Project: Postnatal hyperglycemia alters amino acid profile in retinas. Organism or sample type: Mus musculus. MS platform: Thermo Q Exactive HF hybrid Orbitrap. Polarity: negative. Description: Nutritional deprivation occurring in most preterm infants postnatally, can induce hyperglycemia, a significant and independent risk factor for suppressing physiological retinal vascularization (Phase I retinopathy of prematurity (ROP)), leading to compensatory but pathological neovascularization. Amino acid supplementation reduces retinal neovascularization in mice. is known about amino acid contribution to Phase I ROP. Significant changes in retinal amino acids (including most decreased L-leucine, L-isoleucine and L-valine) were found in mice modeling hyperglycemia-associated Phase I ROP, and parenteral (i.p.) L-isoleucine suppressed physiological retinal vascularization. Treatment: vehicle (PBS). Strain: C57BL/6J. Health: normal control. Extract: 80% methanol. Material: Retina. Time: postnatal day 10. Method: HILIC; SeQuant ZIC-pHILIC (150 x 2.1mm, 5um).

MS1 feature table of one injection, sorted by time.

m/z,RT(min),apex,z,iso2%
173.0920,9.91,5.2e4,1,-
113.0231,9.91,4.0e4,-,-
164.0375,9.91,3.2e4,-,-
170.0514,9.91,2.0e4,-,-
228.9310,9.94,7.5e4,-,-
194.9388,9.94,4.8e4,-,-
94.9628,9.94,3.6e4,-,-
93.0177,9.94,3.4e4,-,-
294.9031,9.94,1.7e4,-,-
136.8619,9.94,1.7e4,-,-
222.9141,9.94,1.7e4,-,-
110.9745,9.94,1.5e4,-,-
348.0866,9.94,1.5e4,-,-
194.9900,9.94,1.3e4,-,-
188.9383,9.96,9.1e4,-,-
320.0916,9.96,8.0e4,1,-
134.9719,9.96,4.3e4,-,-
204.9124,9.96,1.8e4,-,-
283.0294,9.96,1.6e4,-,-
176.8245,9.96,1.5e4,-,-
91.0053,9.96,1.5e4,-,-
206.9490,9.96,1.3e4,-,-
334.8958,9.96,1.3e4,-,-
206.0458,9.96,1.3e4,-,-
300.9036,9.96,1.2e4,-,-
125.8979,9.98,5.9e4,-,-
184.9669,9.98,4.6e4,-,-
172.8309,9.98,4.6e4,-,-
166.9563,9.98,4.4e4,-,-
153.0157,9.98,3.4e4,-,-
156.9419,9.98,3.3e4,-,-
234.9317,9.98,2.1e4,-,-
342.0735,9.98,1.3e4,-,-
156.9538,10.00,2.0e4,-,-
91.0386,10.00,1.3e4,-,-
136.8619,10.03,3.0e4,-,-
260.9797,10.05,9.4e4,-,-
258.9817,10.05,8.6e4,-,-
180.9251,10.05,5.5e4,-,-
257.8185,10.05,3.4e4,-,-
255.8215,10.05,3.3e4,-,-
254.9327,10.05,2.8e4,-,-
158.9430,10.05,2.4e4,-,-
246.8973,10.05,2.3e4,-,-
176.8162,10.05,2.2e4,-,-
321.0489,10.05,1.8e4,-,-
286.8900,10.05,1.3e4,-,-
252.9347,10.07,2.6e4,-,-
220.7757,10.07,2.2e4,-,-
140.9324,10.07,2.0e4,-,-
182.9222,10.07,1.9e4,-,-
119.9457,10.07,1.9e4,-,-
215.7803,10.07,1.2e4,-,-
142.9160,10.10,9.9e4,-,-
178.8143,10.10,3.2e4,-,-
260.7298,10.10,2.0e4,-,-
230.9156,10.10,1.5e4,-,-
211.7854,10.10,1.2e4,-,-
262.7276,10.10,1.2e4,-,-
240.8809,10.10,1.2e4,-,-
140.9181,10.12,9.8e4,-,-
212.7849,10.12,9.5e4,-,-
176.8250,10.12,5.6e4,-,-
136.8763,10.12,4.3e4,-,-
269.9613,10.12,2.1e4,-,-
271.9593,10.12,2.1e4,-,-
213.7832,10.12,2.1e4,-,-
330.8609,10.12,2.0e4,-,-
332.8588,10.12,1.8e4,-,-
253.8830,10.12,1.8e4,-,-
238.8841,10.12,1.7e4,-,-
140.8713,10.12,1.6e4,-,-
161.0556,10.12,1.5e4,-,-
256.8503,10.12,1.4e4,-,-
174.9056,10.12,1.2e4,-,-
195.8098,10.14,9.5e4,-,-
209.9333,10.14,7.7e4,1,-
96.9856,10.14,5.0e4,-,-
227.0571,10.14,3.7e4,-,-
132.9530,10.14,3.7e4,-,-
198.8913,10.14,3.5e4,-,-
160.8409,10.14,3.5e4,-,-
94.9962,10.14,3.2e4,-,-
145.0507,10.14,2.6e4,-,-
200.8884,10.14,2.3e4,-,-
258.7324,10.14,2.2e4,-,-
91.0288,10.14,2.1e4,-,-
132.9193,10.14,2.0e4,-,-
152.9380,10.14,2.0e4,-,-
98.9832,10.14,1.8e4,-,-
155.8645,10.14,1.7e4,-,-
287.9110,10.14,1.6e4,-,-
201.8011,10.14,1.6e4,-,-
208.8443,10.14,1.4e4,-,-
180.9899,10.14,1.3e4,-,-
164.8350,10.14,1.3e4,-,-
255.8811,10.14,1.2e4,-,-
258.8473,10.14,1.2e4,-,-
74.9606,10.17,7.8e4,-,-
199.8040,10.17,6.4e4,-,-
174.0396,10.17,4.9e4,-,-
138.8744,10.17,4.7e4,-,-
162.8380,10.17,2.8e4,-,-
173.8278,10.17,1.6e4,-,-
212.8861,10.17,1.5e4,-,-
290.0876,10.19,1.1e5,1,-
130.9560,10.19,1.0e5,-,-
326.0643,10.19,9.9e4,1,28
228.0085,10.19,8.6e4,1,-
174.8262,10.19,8.4e4,1,74
330.9182,10.19,5.3e4,1,50
288.9084,10.19,5.1e4,-,-
312.9078,10.19,5.1e4,1,28
150.8854,10.19,4.1e4,-,-
118.9504,10.19,3.8e4,-,-
152.8825,10.19,3.3e4,-,-
268.8005,10.19,3.2e4,-,-
171.8298,10.19,2.7e4,-,-
153.8673,10.19,2.3e4,-,-
228.9293,10.19,1.9e4,-,-
98.9477,10.19,1.8e4,-,-
213.8790,10.19,1.7e4,-,-
244.0222,10.19,1.6e4,-,-
329.9220,10.19,1.6e4,-,-
370.0136,10.19,1.5e4,-,-
247.0032,10.19,1.5e4,-,-
176.9035,10.19,1.4e4,-,-
266.8034,10.19,1.4e4,-,-
154.9270,10.19,1.4e4,-,-
138.8888,10.19,1.4e4,-,-
311.9115,10.19,1.3e4,-,-
154.8796,10.19,1.2e4,-,-
364.8886,10.19,1.2e4,-,-
250.8341,10.19,1.2e4,-,-
286.9114,10.21,1.1e5,-,-
132.8989,10.21,6.9e4,-,-
238.9600,10.21,5.2e4,-,-
245.0062,10.21,4.8e4,-,-
236.9621,10.21,4.7e4,-,-
137.8907,10.21,4.2e4,-,-
211.9303,10.21,3.4e4,-,-
246.0566,10.21,2.9e4,-,-
262.9953,10.21,2.9e4,-,-
161.0080,10.21,2.8e4,-,-
378.0971,10.21,2.6e4,-,-
270.7975,10.21,1.8e4,-,-
418.1115,10.21,1.8e4,-,-
212.9276,10.21,1.6e4,-,-
376.0660,10.21,1.6e4,-,-
229.0555,10.21,1.5e4,-,-
114.0296,10.23,4.5e4,-,-
260.9973,10.23,2.9e4,-,-
272.9531,10.23,2.6e4,-,-
76.9577,10.23,2.2e4,-,-
274.9507,10.23,1.7e4,-,-
189.0757,10.23,1.4e4,-,-
176.0552,10.23,1.2e4,-,-
134.8648,10.26,5.8e4,-,-
171.8308,10.26,3.6e4,-,-
226.9323,10.26,2.9e4,-,-
351.0568,10.26,2.0e4,-,-
91.0388,10.26,1.4e4,-,-
158.0325,10.26,1.4e4,-,-
175.8272,10.26,1.2e4,-,-
216.9915,10.28,3.3e4,-,-
236.9765,10.28,2.6e4,-,-
285.0449,10.28,1.5e4,-,-
238.9735,10.28,1.1e4,-,-
154.9617,10.31,1.6e4,-,-
276.9692,10.31,1.4e4,-,-
337.0621,10.33,2.4e4,-,-
185.0114,10.33,2.2e4,-,-
168.0267,10.33,1.6e4,-,-
239.0295,10.33,1.2e4,-,-
179.0176,10.35,7.1e4,-,-
241.0183,10.35,4.2e4,-,-
284.9824,10.35,3.9e4,-,-
205.0343,10.35,1.8e4,-,-
125.8990,10.38,1.1e5,-,-
124.9996,10.38,9.2e4,-,-
203.0527,10.38,5.8e4,-,-
219.0104,10.38,2.8e4,-,-
78.9578,10.38,2.5e4,-,-
82.9529,10.38,1.7e4,-,-
324.9749,10.38,1.6e4,-,-
275.0535,10.40,9.4e4,1,34
243.0455,10.40,2.1e4,-,-
188.9383,10.42,8.0e4,-,-
228.9310,10.42,7.2e4,-,-
122.9663,10.42,6.0e4,-,-
173.9563,10.42,4.4e4,1,-
191.0663,10.42,2.6e4,-,-
114.9329,10.42,1.8e4,-,-
294.9030,10.42,1.7e4,-,-
244.0666,10.42,1.3e4,-,-
664.1175,10.42,1.3e4,-,-
162.9589,10.45,9.8e4,-,-
154.9462,10.45,6.6e4,-,-
194.9388,10.45,4.9e4,-,-
184.9669,10.45,4.5e4,-,-
